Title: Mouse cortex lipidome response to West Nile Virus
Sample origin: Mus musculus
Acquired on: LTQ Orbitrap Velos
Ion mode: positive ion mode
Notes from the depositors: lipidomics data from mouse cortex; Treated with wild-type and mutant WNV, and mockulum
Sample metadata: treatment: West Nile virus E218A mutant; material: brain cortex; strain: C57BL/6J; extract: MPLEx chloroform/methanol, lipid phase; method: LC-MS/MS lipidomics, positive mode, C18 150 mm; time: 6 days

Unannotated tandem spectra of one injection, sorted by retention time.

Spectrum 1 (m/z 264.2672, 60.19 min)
109.1010 12
150.1750 18
158.0693 15
176.2279 53
179.2321 27
206.7863 8
246.2888 100
247.2257 32

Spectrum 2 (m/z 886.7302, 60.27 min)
184.0335 7
339.0869 5
467.3061 6
522.2112 7
548.4806 8
563.8782 6
566.4911 6
646.9012 6
647.5972 12
648.7548 15
704.8105 6
745.6414 5
755.5587 6
763.4330 6
790.5685 15
808.8258 12
809.7834 12
810.8052 100
824.2937 7
826.6222 7
827.6956 12
868.7894 24

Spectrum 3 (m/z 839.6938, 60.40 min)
184.0644 4
305.2255 1
543.5389 1
556.1893 1
613.6802 2
625.3765 3
627.7641 1
654.6333 5
655.6421 2
656.6389 23
762.6235 1
777.7629 2
779.6212 3
780.6553 100
781.6819 2
783.7000 4
794.5771 2
798.0413 3
803.7643 2
820.8082 2
822.0009 5
822.6934 3

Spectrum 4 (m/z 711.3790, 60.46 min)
214.9879 13
221.1394 11
226.7513 12
247.2575 13
261.1792 12
264.2806 47
307.2974 11
308.3216 16
311.2972 36
398.2495 13
424.4639 20
441.3281 13
530.5522 45
548.6570 16
567.6088 12
590.6275 54
591.7017 100
612.6030 63
613.7191 30
692.7942 29
693.5221 33
694.3767 18

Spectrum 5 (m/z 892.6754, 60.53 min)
183.9779 100
358.9396 2
504.4090 3
522.3030 2
526.3207 6
572.2820 2
606.5066 13
707.7738 2
708.6337 4
709.7374 7
751.6294 4
757.2465 2
759.3912 2
804.5955 5
805.5123 4
811.0079 2
819.4218 4
832.6046 4
833.6302 9
874.9110 9
875.7390 2
876.7272 3

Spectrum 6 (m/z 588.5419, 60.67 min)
250.3165 4
262.1855 86
280.2790 8
313.2620 10
314.2495 23
315.2570 18
326.3839 6
553.4854 45
558.5806 13
570.5544 100
571.4910 24

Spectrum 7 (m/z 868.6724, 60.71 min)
183.9429 100
185.1196 9
186.0824 2
502.4859 8
520.3488 3
582.5797 2
586.6267 3
588.5667 3
604.4537 5
630.6812 2
661.9873 4
685.8656 4
688.8348 2
770.6376 7
781.6379 2
792.7161 19
794.0394 3
810.5653 15
818.5688 2
832.6232 12
849.9739 2
850.8252 4

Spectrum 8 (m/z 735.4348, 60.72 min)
184.0865 100
185.0693 31
207.1628 8
322.0017 21
323.0364 8
379.3171 52
380.4185 70
392.2448 10
463.4313 10
497.5982 10
551.4492 12
564.7729 27
572.9200 15
593.8367 8
595.5998 37
606.8058 16
616.8311 20
624.6150 9
701.7723 9
718.1642 21
719.1736 50
719.7926 25

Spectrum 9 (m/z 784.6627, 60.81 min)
124.9999 3
146.9814 10
167.8942 2
184.0730 100
185.0762 9
186.0771 6
199.0169 2
201.2429 2
207.9948 3
217.2079 3
245.9857 3
252.2641 4
264.2681 29
265.2714 25
266.2735 8
283.2805 3
392.3249 5
393.3309 4
426.6792 3
476.8703 2
543.4949 3
562.6949 2

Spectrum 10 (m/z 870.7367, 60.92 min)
124.9998 4
184.0731 100
185.0768 18
186.0775 6
253.2709 1
264.2682 14
265.2716 13
266.2751 3
282.2780 1
283.2795 1
614.6146 2
631.6152 2
632.6216 2

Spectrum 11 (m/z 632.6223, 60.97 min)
95.0856 2
109.1009 1
135.1167 1
252.2684 9
253.2718 12
254.2748 4
264.2685 73
265.2718 100
266.2751 36
282.2792 16
283.2825 22
284.2856 9
602.6123 1
614.6132 7
632.6259 11

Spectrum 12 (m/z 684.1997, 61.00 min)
149.0448 36
167.0553 8
207.0322 2
209.0115 2
221.0842 41
223.0631 7
225.0428 33
239.0948 19
266.9986 3
281.0508 13
285.0094 25
295.1032 2
299.0615 17
324.9856 3
341.0175 67
355.0699 58
359.0283 100
400.9846 13
415.0363 2
418.9951 7
429.0886 28
475.0032 5

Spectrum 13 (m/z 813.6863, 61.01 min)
183.9979 100
184.8808 4
207.9644 4
223.0808 2
341.3609 2
528.1985 2
560.1501 2
624.4996 2
628.4822 12
629.3577 3
631.8292 3
633.7578 5
651.5916 9
715.6155 18
725.4606 2
726.5309 10
751.8665 2
753.5972 2
754.5756 20
793.8257 3
795.7842 66
796.9095 4

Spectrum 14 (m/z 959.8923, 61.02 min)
276.2930 36
305.1094 61
347.2441 37
358.2515 62
365.2776 51
371.1827 83
377.3149 55
506.5015 39
603.5509 56
639.8260 33
652.6943 39
687.4949 70
703.6482 35
775.6078 41
782.1602 31
801.9741 64
865.4647 34
900.7211 98
922.8066 43
923.6123 56
941.8372 100
942.8243 93

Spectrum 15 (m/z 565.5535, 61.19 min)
147.0404 8
159.0073 9
189.1212 12
196.0801 8
225.1525 31
281.2864 100
282.2375 15
299.2609 22
309.3699 70
403.1140 8
423.5026 32
425.2656 12
450.7278 8
451.4430 24
476.1401 14
477.0188 7
493.5556 48
509.2641 31
510.5015 14
546.5200 15
547.7256 11
548.6323 13

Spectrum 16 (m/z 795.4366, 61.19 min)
164.2061 2
184.0731 9
252.2685 8
253.2723 8
254.2738 4
264.2684 72
265.2717 100
266.2749 43
267.2779 5
282.2791 7
283.2835 7
284.2867 4
299.7814 2
316.8584 2
345.6889 2
363.3796 2
415.4016 2
536.9878 2
615.6254 4
711.8161 2
723.2230 2
793.4006 2

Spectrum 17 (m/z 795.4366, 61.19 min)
207.1129 1
264.2426 34
265.2523 38
266.2600 17
267.2957 5
368.4481 2
486.5703 1
602.5239 5
612.7975 9
613.6497 50
614.6470 57
615.6448 100
616.6788 10
617.7160 10
630.6544 3
631.8167 15
632.6843 29
633.6537 33
677.4462 1
679.5247 2
767.9438 2
777.5995 3

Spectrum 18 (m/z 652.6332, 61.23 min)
145.1333 18
159.0551 16
169.0497 11
173.0229 14
181.2112 17
195.1873 18
197.1314 19
201.0463 11
209.1096 10
215.0842 14
223.1624 13
226.2331 11
240.1401 13
295.3374 11
341.2769 77
342.2580 95
367.4238 10
368.2346 14
576.6786 14
594.5649 63
634.5798 100
635.5612 40

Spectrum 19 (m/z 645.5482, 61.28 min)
175.1413 3
185.1303 2
189.0435 6
203.0789 11
213.0883 2
245.1575 2
259.2536 6
264.2372 2
265.2978 3
266.2228 2
269.1691 23
287.1703 100
305.2273 2
341.2840 69
343.3286 3
359.3395 2
361.2438 27
395.3486 2
535.5267 2
626.6948 2
627.5421 62
628.2438 3

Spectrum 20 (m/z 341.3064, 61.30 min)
81.1025 14
83.0516 10
95.0662 19
97.0574 23
99.1238 3
109.0479 20
111.0484 14
123.0452 16
125.1670 4
137.0477 12
139.0656 2
151.1667 6
153.1333 2
165.1100 4
179.1605 2
193.2006 4
201.1915 3
215.2376 2
249.1523 10
265.1561 2
267.2015 53
285.2447 100

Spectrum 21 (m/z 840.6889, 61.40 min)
207.9608 26
371.4388 7
417.2132 6
525.4338 6
574.2911 7
602.3947 7
633.5067 15
653.6330 12
655.6239 100
657.6006 6
673.6979 13
699.5872 19
753.7750 18
781.7040 28
785.4937 10
793.6584 9
797.5573 19
808.6193 6
822.8475 10

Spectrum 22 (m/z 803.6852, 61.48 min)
183.9955 100
184.9639 24
186.0676 9
392.4283 1
527.5310 1
662.8408 2
668.7208 2
726.6241 1
743.7307 1
760.5411 2
767.7872 1
785.7124 25

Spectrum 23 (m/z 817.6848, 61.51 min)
184.0397 100
185.1228 10
212.0695 2
323.1986 2
354.6962 3
370.3685 3
435.4217 4
517.3724 2
531.7058 4
534.5112 3
551.7057 3
632.4779 3
640.5910 2
676.7227 2
694.6259 2
719.5146 11
730.4792 2
757.9745 2
759.2035 2
774.5557 6
775.2471 2
799.7330 11

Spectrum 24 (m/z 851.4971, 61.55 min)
105.0700 22
184.0729 100
250.9716 19
262.2614 19
312.3786 17
332.9120 18
371.3829 22
405.2036 19
409.0243 20
460.8774 23
491.2429 23
512.3446 27
575.7241 18
607.6874 20

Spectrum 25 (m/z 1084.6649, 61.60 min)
353.3550 1
434.3501 1
444.2876 2
445.3308 3
450.3807 2
458.3519 3
460.2183 1
473.2190 1
476.3376 1
480.1245 2
788.5645 1
818.6388 1
940.7227 2
943.8300 2
956.0338 2
1011.6536 15
1017.2069 2
1024.9114 1
1066.6023 15
1067.6012 100
1068.5220 5
1069.5105 1

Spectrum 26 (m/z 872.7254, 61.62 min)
102.9847 6
110.0699 5
148.0447 6
184.0732 100
252.2678 14
259.2700 6
264.2683 83
282.2807 11
346.0562 5
568.3236 6
616.6046 24
617.5792 7
634.6124 9
640.3689 6
726.4676 7
742.5332 6
789.0843 6

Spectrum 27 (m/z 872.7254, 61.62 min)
184.0693 13
304.9502 7
425.1446 6
449.4631 7
514.4784 12
523.4025 15
529.6116 7
546.3154 10
559.5258 7
605.5306 10
625.3367 11
687.7146 9
692.7640 23
693.7052 8
749.6232 21
785.5553 15
829.6110 8
836.8876 100
838.6230 57
853.9021 13
854.8270 57
856.6703 15

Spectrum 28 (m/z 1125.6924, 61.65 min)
473.2637 3
491.4029 4
499.3752 6
515.4787 7
565.4740 4
741.7122 3
841.2505 3
876.5945 4
899.4974 22
900.1907 5
955.5647 100
956.6233 2
984.6980 3
1011.6814 79
1012.9512 3
1065.8955 5
1067.5819 42
1080.1136 5
1090.0161 4
1099.7147 2
1107.4987 15
1108.4070 4

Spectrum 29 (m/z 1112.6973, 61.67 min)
619.1434 15
675.2052 44
731.2676 85
749.2798 1
787.3306 100
843.3920 61
899.4532 8

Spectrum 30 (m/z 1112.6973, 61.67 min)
899.4817 8
955.5415 43
956.2899 2
1011.5809 100
1012.3510 4
1067.6226 71
1068.4248 4

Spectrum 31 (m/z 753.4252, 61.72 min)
361.2957 30
362.3242 12
364.2301 42
365.2857 15
389.3067 15
390.3197 9
391.2039 5
392.2644 100
393.2697 38
412.1064 5
413.1766 15
414.2336 5
469.1591 8
612.6288 8
629.6130 4
655.6228 20
694.5446 31
709.4962 55
710.5361 30
734.6174 26
735.5626 22
736.6223 8

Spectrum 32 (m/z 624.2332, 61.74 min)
95.0855 6
97.1012 3
109.1012 4
111.1168 1
123.1167 2
254.2838 3
266.2841 34
284.2947 58
302.3052 9
340.3572 30
588.6077 8
606.6184 100

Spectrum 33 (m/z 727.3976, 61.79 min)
237.2755 2
251.3155 2
278.3261 1
333.3344 24
334.3954 7
335.3292 16
340.0499 18
341.0843 8
341.9870 23
342.8608 1
351.3144 100
352.3271 45
353.3533 68
368.3555 1
629.6135 1
708.7360 6
710.2269 96
711.1573 3

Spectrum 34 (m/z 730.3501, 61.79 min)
93.9906 2
95.0857 4
97.1009 5
102.0929 2
109.1018 4
111.1170 2
121.1017 2
123.1166 2
135.1169 4
153.1274 2
184.0727 10
265.2486 3
294.3154 5
316.7261 2
339.2890 100
364.2614 4
367.3204 18
392.2922 14
475.4799 2
651.5167 2
720.1066 2
730.3507 26

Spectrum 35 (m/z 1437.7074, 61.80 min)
465.5305 25
473.4593 32
525.1484 22
787.2893 71
800.4728 31
803.5015 21
829.4570 27
830.9330 38
851.8849 33
1001.7180 23
1034.9694 27
1153.9281 35
1219.9817 23
1235.8210 42
1297.3225 45
1315.0674 37
1324.9490 27
1331.3630 33
1379.0494 56
1419.9133 100
1420.7422 21
1427.9911 30

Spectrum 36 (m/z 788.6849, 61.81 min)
183.9847 100
185.1879 2
349.1134 1
467.3991 1
504.3975 1
524.4907 4
532.5294 2
563.7756 2
603.5729 6
624.7393 4
625.7167 12
626.6720 21
647.6400 7
648.4202 1
676.4065 1
690.6528 2
732.3435 24
770.8075 3
771.9136 2

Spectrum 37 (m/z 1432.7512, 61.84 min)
608.8083 19
644.4579 19
685.5349 23
693.3237 39
780.5530 35
781.4994 38
782.5759 100
803.6073 19
805.4750 25
843.8322 33
857.1865 46
909.6932 29
968.7938 18
979.8524 20
1043.6475 25
1048.7637 24
1051.4005 21
1283.1118 26
1291.0084 32
1373.9164 23
1397.3013 27
1415.2715 27

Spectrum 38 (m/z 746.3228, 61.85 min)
184.0272 49
339.2926 2
364.3621 5
378.3691 7
379.3859 6
392.3775 5
393.3000 7
406.4519 8
407.3539 8
603.7222 3
604.5596 30
605.5975 100
606.4727 3
623.4470 4
647.5889 5
651.5983 4
687.2523 3
703.5234 11
710.5629 3
727.7412 19
728.5881 13
729.4778 6

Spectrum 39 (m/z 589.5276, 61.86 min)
209.1017 8
262.1634 11
266.3216 100
267.2659 15
463.4541 7
491.5999 8
502.5046 7
517.6164 7
527.6268 6
570.6612 6
571.7973 11
572.4850 32

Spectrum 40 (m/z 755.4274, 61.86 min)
361.3613 10
392.3935 9
393.3786 6
474.4892 6
532.6293 8
543.8271 10
551.7221 10
563.5771 7
573.5145 10
614.8140 25
655.5474 16
657.5569 18
673.8235 6
695.5643 29
696.8085 18
697.4441 84
698.1969 7
711.3201 29
721.2355 5
736.5701 89
737.5635 100
738.6250 16

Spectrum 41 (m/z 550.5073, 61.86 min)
97.1011 6
109.1012 4
127.0754 5
442.4466 5
449.4715 31
450.4748 100
478.4699 9

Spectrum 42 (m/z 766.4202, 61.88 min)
95.0855 5
104.8510 4
109.1008 5
121.1000 4
184.0731 23
191.7676 4
252.2681 6
264.2683 100
277.9098 4
282.2770 9
327.0175 4
339.2882 7
373.2972 4
435.1216 4
453.4363 4
609.4820 5
624.1722 4
625.5129 21
668.4770 8
690.1307 4
720.2441 4
731.3666 4

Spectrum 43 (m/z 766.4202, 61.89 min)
184.1372 3
264.2911 22
413.0096 3
444.3981 3
586.6760 48
588.7142 5
604.6975 21
616.6917 4
619.6638 2
623.6215 3
625.5833 100
627.7173 3
652.1641 4
668.5112 15
707.3734 3
721.7653 3
723.5902 18
729.9348 2
748.7543 9
749.6096 12
757.2906 5
758.3580 2

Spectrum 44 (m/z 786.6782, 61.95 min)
184.0914 32
284.2658 4
400.4785 2
446.4492 2
606.9098 3
624.6525 100
625.6113 4
626.2188 2
644.1746 3
645.1231 10
645.8839 3
668.0571 4
689.5947 2
703.5209 3
727.4543 6
729.0122 2
743.5393 6
751.8572 2
768.8401 5
769.7705 5
778.1973 4
786.6747 27

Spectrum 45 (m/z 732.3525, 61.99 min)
140.0292 2
175.9077 2
184.0732 100
223.1676 2
235.7479 2
268.9349 2
313.2726 8
341.3053 13
364.2532 3
369.3349 18
374.9486 2
440.7883 2
546.9458 2
579.2614 2
732.3527 33

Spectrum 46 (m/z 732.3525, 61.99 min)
184.0237 30
185.0148 2
266.3058 3
294.3206 2
313.2584 6
340.2189 3
341.2441 18
364.2443 100
364.8733 4
369.2663 40
392.2747 89
393.2882 7
394.2888 1
420.3029 50
591.4901 5
633.6041 1
713.6373 7
714.5398 40

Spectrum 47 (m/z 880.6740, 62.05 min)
184.0054 72
456.5152 1
496.5333 1
505.3007 2
526.4077 3
544.4513 1
568.5028 2
594.5722 4
695.5245 4
739.9320 2
782.8896 2
793.4954 100
794.5277 2
821.0714 3
821.7772 4
837.5839 20
844.6880 1
845.8195 2
846.7478 4
862.7375 4
864.0022 1
871.2061 2

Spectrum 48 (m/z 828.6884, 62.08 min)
184.0996 100
290.1920 9
330.3174 9
393.2481 20
545.0494 14
565.9452 27
570.2745 13
593.1266 12
620.4807 18
630.6541 13
666.5834 39
667.7612 9
669.8140 11
684.4327 17
705.5530 16
730.4717 13
750.9839 12
754.4797 11
769.4999 56
782.8148 11
785.7805 26
811.8784 61

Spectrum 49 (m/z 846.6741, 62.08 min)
124.9997 1
184.0732 16
185.0769 3
186.0773 1
846.6792 100

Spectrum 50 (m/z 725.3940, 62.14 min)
237.2668 1
333.3404 22
339.9712 24
350.1183 2
351.3162 100
368.4264 1
627.6747 1
706.6755 1
707.6232 9
708.3776 48

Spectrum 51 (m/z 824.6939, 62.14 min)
411.3476 2
443.1833 4
542.3450 4
617.7512 3
630.6796 4
631.7347 3
639.7832 3
642.6328 13
643.6202 11
644.7143 65
659.8625 3
661.9816 7
662.6979 19
683.7209 26
726.8914 7
727.8723 4
764.6376 3
765.6625 74
766.6179 6
806.7346 100
807.7218 5
808.7733 2

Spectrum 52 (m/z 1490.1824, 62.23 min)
617.7609 50
649.6539 21
680.7900 29
732.8888 46
758.7532 95
821.3481 17
837.7012 24
838.4231 49
839.4937 34
855.3131 42
856.5850 27
862.6814 28
980.8672 100
982.9940 35
1160.2081 30
1290.0458 17
1325.8739 18
1366.9984 47
1374.8817 23
1431.0507 20
1432.2388 28
1472.0464 48

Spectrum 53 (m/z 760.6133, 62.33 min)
183.9884 38
364.2164 5
365.2535 6
366.2993 3
367.3134 17
368.2842 26
369.2968 22
370.3925 9
371.4201 6
390.2762 22
391.2728 34
392.2620 76
393.2525 100
394.2571 54
395.3478 2
396.3398 3
397.3701 2
420.3350 3
421.3122 6
422.4084 5
619.6201 61
742.6049 44

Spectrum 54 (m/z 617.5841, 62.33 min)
264.2448 12
265.3027 11
279.3480 15
287.3335 18
291.3593 4
293.3103 5
305.2553 42
307.2818 100
309.3410 31
310.3813 15
313.3599 5
327.3385 17
333.3311 49
334.2477 12
335.2884 5
351.3649 13
379.3427 6
556.5483 5
561.7028 4
571.8242 4
599.6321 81
600.6478 12

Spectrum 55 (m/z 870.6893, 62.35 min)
183.9583 100
470.3075 1
504.5234 2
522.3869 1
545.1270 2
587.2710 1
588.8094 3
606.4497 4
629.4548 1
663.8916 2
726.8142 1
771.2174 1
781.6632 2
810.5936 2
811.6123 1
852.1865 2

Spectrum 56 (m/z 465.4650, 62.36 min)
163.0392 1
167.1440 1
195.1245 1
209.2138 2
213.1850 1
237.1958 1
251.2376 1
265.3077 1
293.1533 1
321.3026 1
375.4011 3
391.4105 16
393.3530 6
411.4012 100
465.4718 10

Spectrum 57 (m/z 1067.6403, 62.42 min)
95.0556 3
226.9797 3
313.9115 3
417.2899 5
593.5579 3
690.6469 3
693.7789 2
731.2737 5
787.3313 19
843.3930 94
899.4545 100
917.2914 3
955.5162 94
1011.5837 16
1030.3547 4

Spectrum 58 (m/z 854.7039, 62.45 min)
184.0959 4
286.3060 1
431.3183 2
731.6654 2
811.6978 3
836.5127 2
837.7684 4
854.7139 100

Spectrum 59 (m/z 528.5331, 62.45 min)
136.9914 18
149.1578 21
163.1260 100
203.2559 13
212.2265 12
245.1338 11
247.2400 28
284.3530 24
290.3544 28
317.3944 13
341.3784 33
369.1961 32
376.1154 8
422.7512 9
432.3093 52
444.3140 12
446.4405 21
452.0451 10
487.4121 10
511.6947 49

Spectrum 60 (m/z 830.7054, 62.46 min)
183.9968 53
242.0331 13
410.3777 13
451.2800 17
466.2359 34
509.3515 26
575.6903 14
599.5720 16
607.6407 20
668.6096 100
669.3264 23
688.7190 21
689.3959 21
693.7996 24
706.4895 26
707.6299 22
715.5343 19
734.0735 13
787.5812 68
788.9926 15
812.8849 90
813.6045 26

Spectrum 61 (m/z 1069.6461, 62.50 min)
91.0445 4
212.2079 4
310.3102 6
378.1836 4
380.6776 4
383.7733 4
431.5056 6
453.2559 4
455.2984 4
605.6974 5
788.3326 13
789.3412 17
844.3952 38
845.3985 80
900.4594 34
901.4627 89
956.5220 28
957.5234 100
964.9293 4
1013.5918 19
1018.8270 4

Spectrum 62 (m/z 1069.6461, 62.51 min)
956.6040 4
957.5776 17
1012.7865 18
1013.6440 100
1014.5264 3

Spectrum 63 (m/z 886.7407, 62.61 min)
125.0468 4
165.9353 3
216.2578 4
228.7449 3
252.2682 18
264.2682 100
282.2812 7
283.1122 3
419.0847 3
473.3478 5
618.6154 11
630.6139 29
632.6199 5
648.6253 13
852.6312 4
